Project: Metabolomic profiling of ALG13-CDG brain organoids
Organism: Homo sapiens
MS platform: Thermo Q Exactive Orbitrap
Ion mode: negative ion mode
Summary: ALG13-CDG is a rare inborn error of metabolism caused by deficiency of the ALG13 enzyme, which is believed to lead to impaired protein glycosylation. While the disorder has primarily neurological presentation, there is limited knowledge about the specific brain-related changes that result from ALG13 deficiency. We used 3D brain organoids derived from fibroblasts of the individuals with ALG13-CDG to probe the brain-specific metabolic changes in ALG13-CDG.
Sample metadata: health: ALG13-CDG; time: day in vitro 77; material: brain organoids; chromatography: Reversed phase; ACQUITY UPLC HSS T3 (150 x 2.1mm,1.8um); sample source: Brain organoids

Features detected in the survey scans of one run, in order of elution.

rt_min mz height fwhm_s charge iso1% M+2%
1.50 570.217 7.5e5 3 1 19 -
1.50 360.117 7.0e5 3 - - -
1.50 481.164 6.3e5 5 - - -
1.51 313.112 1.4e7 5 1 11 -
1.51 128.035 1.3e7 4 1 5 -
1.51 394.112 7.8e6 4 1 13 3
1.51 161.046 7.3e6 3 - - -
1.51 101.024 5.0e6 3 - - -
1.51 329.086 2.7e6 5 1 16 9
1.51 345.142 1.3e6 4 1 13 -
1.51 496.180 1.3e6 6 1 18 -
1.51 582.229 1.2e6 3 1 28 -
1.51 109.041 7.3e5 5 - - -
1.52 89.025 1.5e7 3 - - -
1.52 113.025 1.2e7 3 - - -
1.52 143.035 5.5e6 3 1 8 10
1.52 332.169 3.7e6 5 1 13 -
1.52 494.118 3.2e6 4 1 13 -
1.52 493.120 1.9e6 4 - - -
1.52 276.063 1.6e6 3 - - -
1.52 365.115 1.2e6 3 - - -
1.52 193.065 1.1e6 3 - - -
1.52 101.072 1.0e6 5 - - -
1.52 415.157 8.8e5 3 - - -
1.52 355.135 6.6e5 4 - - -
1.52 381.110 6.6e5 3 - - -
1.52 292.058 6.4e5 3 - - -
1.52 278.981 6.3e5 5 - - -
1.52 280.103 6.2e5 4 - - -
1.53 124.007 1.7e7 4 1 3 6
1.53 119.035 1.6e7 3 1 4 1
1.53 327.140 1.0e7 4 1 10 -
1.53 487.178 2.2e6 5 1 23 -
1.53 375.153 1.7e6 5 1 18 -
1.53 326.122 1.6e6 4 - - -
1.53 385.146 1.6e6 3 - - -
1.53 246.121 9.4e5 4 - - -
1.53 275.148 6.2e5 3 - - -
1.54 300.129 1.2e7 3 1 11 -
1.54 254.088 1.1e7 2 - - -
1.54 108.013 6.4e6 3 - - -
1.54 215.033 5.2e6 5 1 7 31
1.54 71.014 5.0e6 3 - - -
1.54 225.062 3.8e6 4 1 10 -
1.54 286.102 3.0e6 5 1 11 -
1.54 131.035 2.9e6 4 1 7 -
1.54 304.070 2.7e6 3 1 10 -
1.54 305.158 2.1e6 3 - - -
1.54 270.119 2.0e6 4 - - -
1.54 241.093 1.5e6 3 - - -
1.54 186.100 1.5e6 5 - - -
1.54 85.030 1.4e6 5 - - -
1.54 290.091 1.3e6 3 - - -
1.54 419.140 1.1e6 2 - - -
1.54 95.014 1.0e6 3 - - -
1.54 460.167 7.6e5 3 - - -
1.54 467.107 7.6e5 3 - - -
1.54 366.163 6.0e5 3 - - -
1.54 125.025 5.7e5 3 - - -
1.54 302.075 5.6e5 3 - - -
1.55 359.119 1.7e7 3 1 15 2
1.55 161.046 1.2e7 2 1 7 -
1.55 116.929 1.2e7 6 - - -
1.55 101.024 8.2e6 3 1 3 -
1.55 149.046 2.7e6 3 - - -
1.55 87.009 1.9e6 4 - - -
1.55 277.033 1.6e6 3 - - -
1.55 282.119 1.3e6 3 - - -
1.55 296.109 1.3e6 2 - - -
1.55 200.054 1.1e6 3 - - -
1.55 358.134 8.6e5 3 - - -
1.55 114.028 7.9e5 4 - - -
1.55 259.091 7.0e5 2 - - -
1.55 307.114 6.6e5 3 - - -
1.55 90.028 6.1e5 4 - - -
1.55 178.072 5.7e5 3 - - -
1.55 269.088 5.6e5 5 - - -
1.56 494.194 3.3e6 3 1 18 -
1.56 405.142 3.1e6 2 - - -
1.56 79.957 2.6e6 2 - - -
1.56 401.130 9.4e5 4 1 23 -
1.56 79.956 8.1e5 3 - - -
1.56 177.041 7.8e5 4 - - -
1.56 310.125 1.7e7 3 1 13 1
1.56 79.956 4.9e6 7 - - -
1.56 579.208 3.7e6 3 1 21 -
1.56 424.198 3.2e6 11 1 14 -
1.56 477.176 2.3e6 3 1 13 21
1.56 499.230 2.3e6 2 - - -
1.56 513.147 1.1e6 2 - - -
1.56 390.142 1.0e6 2 - - -
1.56 592.245 5.8e5 2 - - -
1.57 130.062 8.1e6 3 1 4 -
1.57 368.160 4.1e6 3 1 13 4
1.57 737.328 2.8e6 2 1 21 -
1.57 975.422 8.7e5 2 1 45 -
1.58 79.957 1.2e7 3 - - -
1.58 606.260 1.2e7 5 1 25 7
1.58 844.355 3.7e6 4 1 34 15
1.58 415.139 7.8e5 8 1 32 68
1.59 238.091 7.7e6 11 - - -
1.59 238.089 7.6e6 11 - - -
1.59 122.976 3.2e6 5 - - -
1.59 235.076 3.2e6 5 1 9 23
1.59 473.175 1.1e6 4 - - -
1.59 236.596 8.7e5 3 - - -
1.59 237.589 7.2e5 4 - - -
1.59 81.430 6.0e5 3 - - -
1.60 713.288 1.4e7 10 1 29 12
1.60 951.382 4.8e6 10 1 45 23
1.60 130.062 4.3e6 2 - - -
1.60 156.013 2.4e6 4 - - -
1.60 253.086 1.4e6 6 - - -
1.60 140.986 9.3e5 3 - - -
1.60 136.007 6.2e5 6 - - -
1.61 114.056 1.3e7 5 1 5 -
1.61 251.071 6.3e5 8 - - -
1.61 267.065 6.2e5 5 - - -
1.61 385.156 5.4e5 10 - - -
1.62 101.024 2.2e6 2 - - -
1.62 151.061 1.1e6 5 - - -
1.62 294.119 7.8e5 8 - - -
1.63 458.181 5.5e6 6 1 18 4
1.63 74.025 2.2e6 3 - - -
1.63 143.035 1.7e6 4 - - -
1.63 549.198 1.1e6 5 1 21 -
1.64 383.160 1.1e7 11 - - -
1.64 115.921 1.8e6 3 - - -
1.64 678.306 6.5e5 3 1 23 -
1.65 239.077 1.6e7 3 - - -
1.65 104.035 2.9e6 7 - - -
1.65 452.148 9.7e5 7 1 25 -
1.66 268.103 4.1e6 7 1 11 -
1.66 127.051 2.1e6 5 1 8 -
1.66 471.177 5.5e5 6 1 24 -
1.67 79.957 8.0e6 9 - - -
1.67 325.125 7.6e6 7 - - -
1.67 89.025 5.8e6 7 - - -
1.67 254.088 1.9e6 7 - - -
1.67 384.163 1.8e6 11 1 10 25
1.67 417.143 1.5e6 10 - - -
1.67 128.035 1.4e6 16 - - -
1.67 681.239 8.4e5 3 - - -
1.68 359.119 1.5e6 7 1 17 -
1.68 130.944 1.2e6 4 - - -
1.68 237.128 8.6e5 9 - - -
1.68 770.205 6.8e5 11 - - -
1.69 113.025 4.3e6 5 - - -
1.69 143.035 1.8e6 6 - - -
1.69 284.098 1.8e6 7 1 14 -
1.69 475.208 7.8e5 4 - - -
1.69 362.105 6.9e5 7 - - -
1.70 118.051 1.1e7 8 - - -
1.70 298.114 6.0e6 7 1 10 -
1.70 101.024 2.8e6 10 1 6 -
1.70 237.101 1.5e6 11 - - -
1.70 417.169 1.4e6 5 1 14 -
1.70 87.009 8.8e5 11 - - -
1.70 85.030 6.7e5 11 - - -
1.70 237.055 6.7e5 9 - - -
1.71 94.030 1.3e6 7 - - -
1.72 212.075 1.1e7 6 - - -
1.72 100.934 2.0e6 3 - - -
1.72 417.171 9.4e5 4 - - -
1.72 475.209 6.0e5 5 - - -
1.73 196.073 1.6e7 7 1 8 -
1.73 434.172 8.9e6 8 1 18 5
1.73 116.929 7.8e6 20 - - -
1.73 156.013 2.5e6 46 - - -
1.73 151.061 9.4e5 6 - - -
1.73 237.074 7.3e5 9 - - -
1.73 376.136 5.9e5 7 1 22 57
1.74 116.921 1.4e6 7 - - -
1.75 100.934 2.1e6 5 - - -
1.75 295.997 9.6e5 5 - - -
1.75 99.926 7.5e5 15 - - -
1.76 115.921 1.0e7 8 - - -
1.76 296.135 5.7e6 6 1 14 -
1.76 497.172 4.6e6 15 1 19 9
1.76 130.944 4.2e6 7 - - -
1.76 337.016 3.1e6 10 1 6 -
1.76 158.939 1.9e6 3 - - -
1.76 132.924 1.4e6 7 - - -
1.76 735.270 1.1e6 13 1 35 11
1.76 128.010 5.2e6 16 - - -
1.76 335.068 1.6e6 13 - - -
1.76 513.147 1.0e6 14 1 19 -
1.78 160.936 7.6e5 6 - - -
1.79 319.094 3.6e6 11 1 11 5
1.80 236.972 2.9e6 5 - - -
1.81 354.029 8.0e5 11 - - -
1.82 376.152 1.0e6 9 1 12 -
1.82 414.051 5.6e5 11 - - -
1.83 234.976 9.6e6 5 - - -
1.83 212.075 9.4e6 3 - - -
1.83 141.017 9.4e6 7 - - -
1.83 413.053 8.3e5 12 - - -
1.85 140.012 7.5e6 4 - - -
1.86 121.030 2.5e6 54 - - -
1.86 158.939 2.3e6 38 - - -
1.86 350.088 7.4e5 13 - - -
1.87 234.976 1.3e7 3 - - -
1.87 141.017 1.1e7 5 - - -
1.87 212.075 1.1e7 4 - - -
1.87 293.031 2.8e6 14 - - -
1.87 198.075 2.8e6 15 - - -
1.87 289.025 5.6e5 13 - - -
1.88 378.110 2.0e6 12 1 11 6
1.90 119.035 4.2e6 3 - - -
1.90 156.991 1.5e6 45 - - -
1.92 291.988 1.6e6 55 1 9 -
1.92 292.033 1.2e6 13 - - -
1.92 263.994 6.0e5 36 - - -
1.95 140.012 1.4e7 4 - - -
2.01 148.044 9.0e6 5 - - -
2.06 234.976 1.7e7 42 - - -
2.06 212.075 1.2e7 41 - - -
2.06 196.073 1.1e7 14 1 8 -
2.06 236.971 6.5e6 115 - - -
2.06 249.978 3.5e6 64 - - -
2.06 232.975 1.7e6 57 1 7 6
2.06 317.976 1.2e6 41 1 8 -
2.06 207.968 1.1e6 60 - - -
2.06 316.978 8.1e5 41 - - -
2.06 177.968 7.3e5 42 - - -
2.07 128.010 9.2e6 9 - - -
2.07 78.959 1.7e6 12 - - -
2.07 255.953 9.4e5 36 - - -
2.07 149.047 7.6e5 6 - - -
2.08 221.958 1.2e6 45 - - -
2.08 325.003 1.0e6 22 - - -
2.09 119.035 4.0e6 8 - - -
2.09 271.940 5.9e5 42 - - -
2.10 78.959 1.7e6 2 - - -
2.11 148.044 1.6e7 11 1 5 4
2.11 116.929 9.2e6 3 - - -
2.11 222.015 1.7e6 40 - - -
2.11 236.977 1.3e6 57 - - -
2.11 230.047 1.1e6 21 - - -
2.12 324.005 6.2e5 21 - - -
2.12 141.017 7.0e6 4 - - -
2.13 128.010 1.0e7 7 1 3 -
2.14 141.017 1.0e7 9 - - -
2.15 116.929 8.2e6 3 - - -
2.15 316.971 9.9e5 35 - - -
2.15 256.950 7.9e5 38 - - -
2.21 119.035 3.2e6 3 - - -
2.25 141.017 9.4e6 4 - - -
2.25 149.047 8.2e5 13 - - -
2.27 331.109 1.1e6 12 - - -
2.32 141.017 8.6e6 9 - - -
2.35 115.921 2.0e6 6 - - -
2.39 119.035 4.1e6 5 - - -
2.42 141.017 8.7e6 2 - - -
2.42 168.043 7.5e6 14 - - -
2.46 130.087 6.0e6 2 - - -
2.47 141.017 8.7e6 33 - - -
2.47 168.043 8.6e6 38 - - -
2.48 116.929 7.6e6 3 - - -
2.48 262.069 8.2e5 34 1 13 -
2.48 357.026 7.5e5 28 - - -
2.52 156.013 2.2e6 8 - - -
2.57 116.929 9.4e6 33 - - -
2.68 115.921 2.1e6 77 - - -
2.69 221.958 5.7e5 6 - - -
2.72 323.077 4.1e6 55 - - -
2.72 119.035 3.9e6 3 - - -
2.78 281.031 2.9e6 55 1 5 -
2.78 156.013 2.4e6 48 - - -
2.78 78.959 2.3e6 53 - - -
2.79 116.929 1.0e7 4 - - -
2.79 150.056 7.3e5 33 - - -
2.81 116.929 9.2e6 3 - - -
2.81 119.035 4.4e6 9 - - -
2.81 212.090 3.1e6 36 - - -
2.81 363.132 3.1e6 33 - - -
2.81 306.049 1.7e6 37 - - -
2.81 378.120 1.3e6 29 1 16 -
2.81 321.085 1.2e6 27 - - -
2.81 283.164 1.0e6 21 1 14 -
2.81 293.088 8.7e5 30 - - -
2.81 504.152 7.0e5 30 1 20 46
2.81 308.044 6.8e5 36 - - -
2.81 311.161 6.5e5 12 1 19 -
2.81 131.085 6.1e5 26 - - -
2.81 449.194 5.9e5 19 1 18 -
2.81 333.143 5.5e5 22 1 18 -
2.82 351.096 7.2e5 26 - - -
2.82 359.124 5.8e5 30 - - -
2.84 226.075 1.3e6 32 - - -
2.86 313.153 7.0e6 34 1 12 -
2.88 138.056 5.5e5 36 - - -
2.90 130.085 9.4e5 5 - - -
2.93 131.091 8.9e6 8 - - -
2.95 119.035 3.4e6 5 - - -
2.95 151.026 7.1e5 32 - - -
2.97 130.090 7.5e5 10 - - -
2.97 221.958 5.5e5 4 - - -
3.01 78.959 1.2e6 4 - - -
3.02 307.047 3.0e6 38 - - -
3.02 130.090 7.3e5 10 - - -
3.04 116.929 7.2e6 5 - - -
3.07 166.051 5.3e6 20 - - -
3.08 425.146 7.9e5 62 - - -
3.09 116.929 6.3e6 2 - - -
3.09 180.042 1.1e6 22 - - -
3.10 228.064 1.8e6 82 - - -
3.10 212.068 8.4e5 22 1 9 -
3.16 141.017 8.6e6 2 - - -
3.17 140.012 1.6e7 8 - - -
3.18 119.035 4.0e6 14 - - -
3.18 78.959 1.1e6 7 - - -
3.21 168.043 8.6e6 7 - - -
3.22 140.012 1.1e7 3 - - -
3.28 119.035 4.0e6 8 - - -
3.31 78.959 9.6e5 5 - - -
3.33 141.017 9.7e6 8 - - -
3.33 168.043 6.8e6 9 - - -
3.33 116.929 6.0e6 6 - - -
3.40 78.959 8.7e5 7 - - -
3.42 141.017 1.1e7 5 - - -
3.46 116.929 6.1e6 10 - - -
3.47 141.017 1.1e7 2 - - -
3.47 168.043 6.4e6 18 - - -
3.50 78.959 7.5e5 2 - - -
3.54 141.017 1.0e7 5 - - -
3.57 116.929 5.5e6 2 - - -
3.62 141.017 9.9e6 5 - - -
3.68 141.017 1.0e7 4 - - -
3.72 116.929 6.1e6 11 - - -
3.74 115.921 2.0e6 4 - - -
3.79 140.012 5.6e6 15 - - -
3.81 115.921 2.0e6 5 - - -
3.93 141.017 1.1e7 7 - - -
3.93 116.929 6.3e6 10 - - -
3.95 153.033 5.8e5 3 - - -
3.98 119.035 4.7e6 32 - - -
4.03 116.929 6.2e6 8 - - -
4.03 140.012 5.3e6 6 - - -
4.03 115.921 2.3e6 48 - - -
4.07 141.017 1.0e7 9 - - -
4.08 119.035 3.6e6 10 - - -
4.10 140.012 3.9e6 2 - - -
4.21 213.054 1.3e6 33 1 8 36
4.22 116.929 6.0e6 10 - - -
4.23 112.002 5.9e5 29 - - -
4.24 119.035 4.3e6 6 - - -
4.24 153.033 9.5e5 28 - - -
4.28 141.017 1.1e7 5 - - -
4.28 116.929 5.9e6 13 - - -
4.34 141.017 9.8e6 4 - - -
4.38 119.035 4.4e6 9 - - -
4.45 116.929 5.8e6 3 - - -
4.45 156.013 2.6e6 101 - - -
4.51 141.017 1.0e7 5 - - -
4.61 141.017 1.2e7 9 - - -
4.61 116.929 6.2e6 13 - - -
4.66 212.075 1.6e7 183 - - -
4.67 116.929 5.3e6 5 - - -
4.70 115.921 2.2e6 5 - - -
4.76 194.049 8.6e6 7 1 7 4
4.81 141.017 1.1e7 3 - - -
4.93 119.035 4.2e6 37 - - -
4.94 141.017 9.7e6 3 - - -
4.95 115.921 2.0e6 8 - - -
5.00 115.921 2.1e6 5 - - -
5.05 116.929 5.7e6 3 - - -
5.13 141.017 1.2e7 4 - - -
5.18 141.017 1.2e7 6 - - -
5.18 116.929 5.9e6 9 - - -
5.18 115.921 2.1e6 17 - - -
5.18 156.013 2.0e6 16 - - -
5.19 234.976 1.7e7 170 - - -
5.19 236.971 6.6e6 116 - - -
5.19 303.961 5.8e5 54 - - -
5.24 164.072 6.3e6 4 - - -
5.25 141.017 1.1e7 3 - - -
5.27 119.035 4.8e6 10 - - -
5.28 164.072 1.1e7 2 - - -
5.33 116.929 6.0e6 3 - - -
5.36 115.921 2.3e6 5 - - -
5.37 116.929 7.3e6 2 - - -
5.39 116.929 6.9e6 7 - - -
5.40 156.013 2.1e6 130 - - -
5.44 234.976 1.5e7 9 - - -
5.48 115.921 2.2e6 9 - - -
5.48 147.045 7.0e5 11 - - -
5.53 119.035 4.5e6 18 - - -
5.58 116.929 7.2e6 4 - - -
5.61 234.976 1.5e7 5 - - -
5.61 115.921 2.1e6 5 - - -
5.64 119.035 4.0e6 6 - - -
5.66 141.017 1.0e7 2 - - -
5.68 327.015 5.5e5 34 - - -
5.70 147.045 1.6e6 13 - - -
5.71 351.132 6.9e5 11 - - -
5.72 141.017 1.0e7 6 - - -
5.72 165.075 6.7e6 16 1 4 -
5.73 246.075 2.8e6 22 1 12 -
5.73 260.059 9.7e5 16 - - -
